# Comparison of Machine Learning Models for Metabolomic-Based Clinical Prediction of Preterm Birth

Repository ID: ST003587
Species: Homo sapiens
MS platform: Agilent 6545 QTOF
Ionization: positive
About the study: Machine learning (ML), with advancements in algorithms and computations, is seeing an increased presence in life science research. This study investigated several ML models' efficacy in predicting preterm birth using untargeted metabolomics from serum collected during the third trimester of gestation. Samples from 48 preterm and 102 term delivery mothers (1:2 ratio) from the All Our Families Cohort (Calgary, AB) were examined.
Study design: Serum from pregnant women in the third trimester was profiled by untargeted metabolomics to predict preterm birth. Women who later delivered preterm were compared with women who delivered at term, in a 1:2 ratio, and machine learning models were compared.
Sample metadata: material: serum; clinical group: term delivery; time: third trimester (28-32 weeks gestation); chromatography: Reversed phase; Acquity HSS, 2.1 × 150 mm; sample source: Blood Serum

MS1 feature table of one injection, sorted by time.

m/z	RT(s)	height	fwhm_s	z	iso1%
389.213	307	1.2e3	7	-	-
189.088	307	6.7e3	3	1	9
124.557	307	2.8e3	7	-	-
381.725	307	1.4e3	3	2	47
252.188	307	1.1e3	5	-	-
213.145	307	1.0e3	4	-	-
207.062	308	2.4e3	4	1	20
927.547	308	1.9e3	14	-	-
287.145	308	4.1e3	13	1	14
353.104	309	1.2e3	3	-	-
483.292	309	1.2e3	4	1	31
228.120	309	1.1e3	4	-	-
545.284	309	1.5e3	6	2	54
594.359	309	9.8e2	4	1	38
167.070	309	9.9e2	3	-	-
157.133	310	6.5e3	3	1	7
247.094	310	1.3e3	4	-	-
269.099	311	3.4e3	4	1	12
232.190	311	1.3e3	3	-	-
131.085	311	1.4e3	3	-	-
406.215	312	2.9e3	4	2	32
187.084	312	2.0e3	3	-	-
240.120	312	4.5e3	3	-	-
232.985	312	2.7e3	8	-	-
165.102	312	2.1e3	3	-	-
405.208	312	3.5e3	7	-	-
164.104	312	2.7e3	3	-	-
224.125	312	2.3e3	3	-	-
403.738	312	1.2e3	3	2	40
222.110	312	1.0e3	4	-	-
553.318	313	3.9e3	5	1	25
253.104	313	2.9e3	6	-	-
267.155	313	2.8e3	4	1	18
430.299	313	2.4e3	7	1	18
567.297	313	1.5e3	5	2	57
267.994	313	1.3e3	8	-	-
249.078	313	9.9e2	3	-	-
210.110	313	1.0e3	4	-	-
135.044	313	1.7e3	3	-	-
272.200	314	1.4e3	4	-	-
107.512	314	1.1e3	3	-	-
150.091	314	2.8e3	6	1	16
167.106	314	2.4e3	4	-	-
208.130	314	2.0e3	5	-	-
217.106	314	6.0e3	4	1	12
291.111	314	4.3e3	11	1	13
173.080	314	1.8e3	4	-	-
318.195	315	1.8e3	8	-	-
312.142	315	1.5e3	5	-	-
589.310	315	1.1e3	6	2	62
255.120	315	7.2e3	8	1	11
207.158	315	5.0e3	11	1	14
123.056	315	2.3e3	11	-	-
316.172	315	1.8e3	5	-	-
728.748	316	1.3e3	4	2	70
725.744	316	1.3e3	4	2	60
425.751	316	1.0e3	4	-	-
243.120	316	3.3e3	6	1	14
130.123	316	2.7e3	4	-	-
283.114	316	2.4e3	6	-	-
731.757	316	1.3e3	4	2	68
329.120	316	1.1e3	4	-	-
428.229	317	1.5e3	4	-	-
386.240	317	1.4e3	4	1	22
321.130	318	3.9e3	7	-	-
497.308	318	1.0e3	6	1	27
353.119	318	3.6e3	4	1	15
227.089	318	2.8e3	4	-	-
383.202	318	3.4e3	4	1	19
251.088	318	1.8e3	4	-	-
611.323	318	1.2e3	5	2	56
597.343	319	2.4e3	5	1	33
223.072	319	2.2e3	6	2	31
389.179	319	2.0e3	6	-	-
424.216	319	1.2e3	7	1	33
295.150	319	2.3e3	14	-	-
302.210	319	9.9e2	3	-	-
327.140	320	3.9e3	3	1	16
287.125	320	1.2e3	4	-	-
474.325	320	2.0e3	7	1	30
449.234	320	2.5e3	8	-	-
186.148	320	1.4e3	4	-	-
267.156	321	7.7e3	4	1	14
223.094	321	5.4e3	5	1	12
450.241	321	2.2e3	4	1	14
167.106	321	2.0e3	6	-	-
231.023	321	1.7e3	4	-	-
293.135	322	2.0e3	9	-	-
245.114	322	3.7e3	3	1	18
171.048	322	1.1e3	4	-	-
265.104	323	1.8e3	7	1	21
209.048	323	1.5e3	12	-	-
174.185	323	1.0e3	3	-	-
215.065	324	3.7e3	10	1	12
472.255	324	1.4e3	3	2	51
223.130	324	3.0e3	4	-	-
277.140	324	1.8e3	9	1	16
153.090	324	1.6e3	13	-	-
332.178	324	1.1e3	6	-	-
219.099	325	5.5e3	3	1	13
280.175	325	1.8e3	3	1	20
263.148	325	1.6e3	3	-	-
641.369	325	1.3e3	5	1	35
113.059	325	1.0e3	3	-	-
197.116	325	2.6e3	4	-	-
286.200	325	1.9e3	3	-	-
197.078	326	3.0e3	4	-	-
630.740	326	2.2e3	4	2	67
331.171	326	1.7e3	12	-	-
518.351	326	1.4e3	7	-	-
638.723	326	5.4e3	3	2	68
619.750	326	4.7e3	3	2	62
233.114	326	1.2e3	4	-	-
219.060	326	1.0e3	4	-	-
237.109	326	2.4e3	7	1	16
232.190	327	1.7e3	3	-	-
101.043	327	9.7e2	4	-	-
107.070	327	1.3e3	4	-	-
241.203	327	6.6e3	4	2	26
209.114	327	5.6e3	5	1	14
223.169	328	5.5e3	3	1	12
355.135	328	2.0e3	5	1	19
493.260	328	1.8e3	7	-	-
247.087	328	1.8e3	3	-	-
324.172	328	1.3e3	3	-	-
221.078	328	1.7e3	5	-	-
494.267	328	1.4e3	4	2	39
313.125	329	1.2e3	4	-	-
287.145	329	2.4e3	5	1	14
312.177	329	1.1e3	4	-	-
191.067	329	7.8e3	4	1	10
123.080	329	3.7e3	4	1	14
213.049	329	1.2e3	4	-	-
406.248	330	3.3e3	9	-	-
249.145	330	1.1e3	4	-	-
125.541	330	2.4e3	4	-	-
400.289	330	1.9e3	8	-	-
291.179	330	1.3e3	3	-	-
327.140	330	1.3e3	4	-	-
284.218	330	1.1e3	4	-	-
227.059	331	5.9e3	4	-	-
233.075	331	5.8e3	4	1	9
262.237	331	4.5e3	3	1	17
208.085	331	3.6e3	3	2	21
171.102	331	2.7e3	4	1	12
139.006	331	2.5e3	4	-	-
180.033	331	1.8e3	4	-	-
125.096	331	1.5e3	6	-	-
165.067	331	1.3e3	4	-	-
134.546	331	5.4e3	4	-	-
415.162	331	2.1e3	3	-	-
421.179	331	1.7e3	2	-	-
259.118	331	1.0e3	2	-	-
95.085	331	1.0e3	7	-	-
279.119	331	2.3e3	9	-	-
268.085	331	1.6e3	4	-	-
335.143	331	1.1e3	3	-	-
567.333	332	5.7e3	6	1	22
309.130	332	4.4e3	4	-	-
309.166	332	2.4e3	9	-	-
191.115	332	1.4e3	7	-	-
284.056	332	1.1e3	4	-	-
234.205	332	3.1e3	3	1	15
156.560	332	1.7e3	4	-	-
216.195	332	1.2e3	3	-	-
215.128	332	4.5e3	4	1	12
345.187	332	2.7e3	10	-	-
233.137	332	2.4e3	3	1	14
277.102	332	2.0e3	5	-	-
537.286	333	1.3e3	7	-	-
376.204	333	1.0e3	6	2	36
244.168	334	1.4e3	4	-	-
297.130	335	7.3e3	6	1	15
241.104	335	2.9e3	5	-	-
375.197	335	2.5e3	8	-	-
260.164	335	1.1e3	4	-	-
160.991	335	5.0e3	3	1	7
235.153	335	2.7e3	5	-	-
208.034	335	1.6e3	4	-	-
283.151	335	3.9e3	5	1	17
202.017	335	2.6e3	3	-	-
265.104	335	1.7e3	5	-	-
217.989	335	9.7e2	3	-	-
538.293	335	9.7e2	4	-	-
213.073	335	9.6e2	2	-	-
287.174	335	3.3e3	4	-	-
101.059	335	1.9e3	7	-	-
329.155	335	1.7e3	11	1	25
247.057	335	1.2e3	3	-	-
388.232	336	3.7e3	3	1	21
197.115	336	2.2e3	5	-	-
267.119	336	2.9e3	14	-	-
331.150	336	2.7e3	3	1	17
288.194	336	1.5e3	3	-	-
312.148	336	1.5e3	12	-	-
611.359	337	4.0e3	6	-	-
313.125	337	1.1e3	5	-	-
285.166	337	3.8e3	3	1	14
221.078	337	3.1e3	4	-	-
205.083	337	2.2e3	9	-	-
444.315	337	2.2e3	8	1	23
235.093	337	1.4e3	12	-	-
155.106	337	1.1e3	8	-	-
271.114	338	3.7e3	5	1	12
131.001	338	3.1e3	4	-	-
238.141	338	2.9e3	3	-	-
213.110	338	2.4e3	6	-	-
99.080	338	1.5e3	3	-	-
188.000	338	1.1e3	4	-	-
217.081	338	3.9e3	6	1	13
275.079	338	3.5e3	3	1	12
210.102	338	3.3e3	3	2	18
337.124	338	2.8e3	4	1	19
186.221	338	1.4e3	5	-	-
172.028	338	1.2e3	4	-	-
126.549	338	1.2e3	8	-	-
201.097	338	1.1e3	3	-	-
191.128	338	1.0e3	4	-	-
167.118	338	3.1e3	5	1	12
135.554	338	2.8e3	4	-	-
208.130	338	2.7e3	9	-	-
581.312	338	9.7e2	7	-	-
292.069	338	9.7e2	4	-	-
612.362	338	9.7e2	6	-	-
109.101	339	2.2e3	8	-	-
184.073	339	1.3e3	3	-	-
265.140	339	3.1e3	6	-	-
419.223	339	2.6e3	9	-	-
303.119	339	1.4e3	3	-	-
127.112	339	1.1e3	5	-	-
307.150	340	3.0e3	7	1	20
162.091	340	2.1e3	3	1	14
191.031	340	1.5e3	3	-	-
253.104	340	6.9e3	3	1	12
234.112	340	1.9e3	4	-	-
177.089	341	1.5e3	7	-	-
122.096	341	1.1e3	11	-	-
235.130	341	2.1e3	4	1	17
198.149	342	5.0e3	3	1	12
287.174	342	3.5e3	4	1	16
655.385	342	1.9e3	6	1	30
339.186	342	1.4e3	7	2	33
233.200	342	1.3e3	4	1	26
475.206	342	1.1e3	3	-	-
494.300	343	3.0e3	8	1	16
488.341	343	2.2e3	8	1	27
199.094	343	1.3e3	5	-	-
224.186	344	2.3e3	3	-	-
267.156	344	1.7e3	5	-	-
192.066	344	1.3e3	4	-	-
287.145	344	3.3e3	10	-	-
232.093	344	1.9e3	3	-	-
139.111	344	1.0e3	6	-	-
176.071	344	1.1e3	4	-	-
463.249	345	2.4e3	8	-	-
250.141	345	2.3e3	4	-	-
310.200	345	5.5e3	4	-	-
228.159	345	1.3e3	4	-	-
245.174	346	2.2e3	3	-	-
253.140	346	2.7e3	11	-	-
299.145	346	2.5e3	5	1	16
361.201	346	1.8e3	7	2	32
333.213	346	1.7e3	7	-	-
224.125	346	6.9e3	3	1	11
369.150	346	4.8e3	4	1	18
301.118	346	4.8e3	3	1	14
397.145	346	2.3e3	5	-	-
393.178	346	1.9e3	6	1	19
416.350	346	1.2e3	3	1	24
311.203	346	1.0e3	4	-	-
206.562	346	1.0e3	3	-	-
283.108	346	9.7e2	3	-	-
309.226	347	4.1e3	7	1	18
210.112	347	5.0e3	3	1	12
155.046	347	1.9e3	4	-	-
257.099	347	1.4e3	16	-	-
246.094	347	1.3e3	3	-	-
227.126	347	1.2e3	9	-	-
311.109	347	1.0e3	5	-	-
174.091	348	2.1e3	6	-	-
241.141	348	1.2e3	15	-	-
343.135	348	4.7e3	3	1	14
309.130	348	2.1e3	5	1	16
301.161	348	2.1e3	10	-	-
300.215	348	1.4e3	3	-	-
238.141	348	5.0e3	3	-	-
532.367	348	1.7e3	8	-	-
169.086	349	1.0e3	8	-	-
200.127	349	4.7e3	3	1	13
421.221	349	1.4e3	4	-	-
327.176	349	1.1e3	5	-	-
269.099	350	2.4e3	5	-	-
206.115	350	1.5e3	3	-	-
383.213	350	1.2e3	7	2	39
341.191	350	9.8e2	6	-	-
311.145	350	5.1e3	4	1	17
218.087	350	2.1e3	3	2	22
251.088	350	2.0e3	10	-	-
155.038	350	1.9e3	4	-	-
343.066	350	1.6e3	4	-	-
297.170	350	1.2e3	3	2	45
290.043	350	1.2e3	5	-	-
99.080	351	6.1e3	5	-	-
172.028	351	4.8e3	5	-	-
292.069	351	4.0e3	5	1	9
188.000	351	3.7e3	5	1	7
235.092	351	3.0e3	7	1	15
482.189	351	3.0e3	3	1	18
191.128	351	2.9e3	3	-	-
247.085	351	2.9e3	3	1	13
71.085	351	2.6e3	5	-	-
281.097	351	2.2e3	4	-	-
161.063	351	2.0e3	5	2	16
212.097	351	1.7e3	3	2	21
136.056	351	1.4e3	5	-	-
229.076	351	1.4e3	4	-	-
307.154	351	1.4e3	3	-	-
205.082	351	6.4e3	3	1	15
434.158	351	3.6e3	3	1	31
405.205	351	2.3e3	3	1	18
202.112	351	1.6e3	3	-	-
337.092	351	1.2e3	3	-	-
112.990	351	1.2e3	5	-	-
291.050	351	1.2e3	4	-	-
425.211	351	1.0e3	4	-	-
321.123	351	1.0e3	3	-	-
295.114	351	7.2e3	3	1	13
174.185	351	1.2e3	4	-	-
291.119	351	1.2e3	9	-	-
203.066	352	4.7e3	3	1	14
289.146	352	9.7e2	3	-	-
507.275	352	2.1e3	9	-	-
194.088	352	1.3e3	3	-	-
329.192	353	6.5e3	6	1	14
345.187	353	1.9e3	9	-	-
241.104	353	7.0e3	4	-	-
265.104	353	1.4e3	5	-	-
405.228	353	1.1e3	5	2	44
239.125	353	7.9e3	6	1	12
283.151	353	4.4e3	4	1	13
576.393	353	1.5e3	7	-	-
179.598	354	1.3e3	3	2	38
259.151	354	3.0e3	4	1	17
214.075	354	1.2e3	3	-	-
221.114	354	6.8e3	4	-	-
105.051	354	1.7e3	4	-	-
363.271	355	1.7e3	2	-	-
229.141	356	7.1e3	3	1	10
301.117	356	3.6e3	3	1	18
551.302	356	1.7e3	8	-	-
222.146	356	1.1e3	4	-	-
374.214	356	1.0e3	5	-	-
625.375	357	5.0e3	7	1	26
179.104	357	7.5e3	4	1	13
149.060	357	5.6e3	3	1	13
285.167	357	4.6e3	4	-	-
211.095	357	1.8e3	7	-	-
105.033	357	1.4e3	4	-	-
414.304	357	1.1e3	8	-	-
279.156	357	1.5e3	13	-	-
327.177	358	1.6e3	4	-	-
115.998	358	1.4e3	4	-	-
310.200	358	1.1e3	4	-	-
420.263	359	2.0e3	9	1	19
157.122	359	1.1e3	4	-	-
195.099	359	4.1e3	4	-	-
139.111	359	1.9e3	4	-	-
326.192	359	1.4e3	3	-	-
595.328	360	1.4e3	7	-	-
288.216	360	1.0e3	3	-	-
144.138	360	2.6e3	3	-	-
217.080	360	1.3e3	9	-	-
209.078	360	1.1e3	4	-	-
262.141	360	1.5e3	4	-	-
126.549	360	1.0e3	8	-	-
243.156	361	4.6e3	6	-	-
669.401	361	2.9e3	7	1	31
283.114	361	3.7e3	4	1	17
346.195	361	2.3e3	7	-	-
295.150	362	2.9e3	8	-	-
233.114	362	3.7e3	5	-	-
257.135	362	1.4e3	9	-	-
149.023	363	3.8e3	4	1	11
458.331	363	1.8e3	9	1	23
181.122	363	6.1e3	4	1	10
271.151	363	4.4e3	7	-	-
341.156	363	2.7e3	6	-	-
111.080	364	2.7e3	4	-	-
223.093	365	2.2e3	6	-	-
352.172	365	1.5e3	3	-	-
177.148	365	1.5e3	3	-	-
713.427	365	1.3e3	7	1	32
368.208	365	2.4e3	8	2	39
261.107	365	1.6e3	5	-	-
247.153	365	5.0e3	4	1	14
327.140	365	3.5e3	4	1	17
167.106	365	1.3e3	5	-	-
291.117	366	5.5e3	5	1	11
235.130	366	4.1e3	10	-	-
143.054	366	2.6e3	4	-	-
